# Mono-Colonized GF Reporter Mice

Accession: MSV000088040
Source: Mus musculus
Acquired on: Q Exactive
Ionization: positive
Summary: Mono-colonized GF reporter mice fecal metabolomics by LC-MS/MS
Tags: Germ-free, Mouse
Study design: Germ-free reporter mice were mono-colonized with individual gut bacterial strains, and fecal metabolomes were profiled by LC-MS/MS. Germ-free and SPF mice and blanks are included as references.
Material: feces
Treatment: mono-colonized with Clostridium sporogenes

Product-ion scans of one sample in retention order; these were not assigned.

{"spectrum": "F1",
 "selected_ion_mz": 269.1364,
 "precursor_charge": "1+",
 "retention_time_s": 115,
 "mass": [53.019,70.065,80.948,86.097,103.075,110.072,115.931,127.987,139.084,189.053,246.109,269.136],
 "height": [4.15,7.43,5.63,5.64,4.95,4.93,4.89,4.96,4.41,11.89,4.78,100.00]}
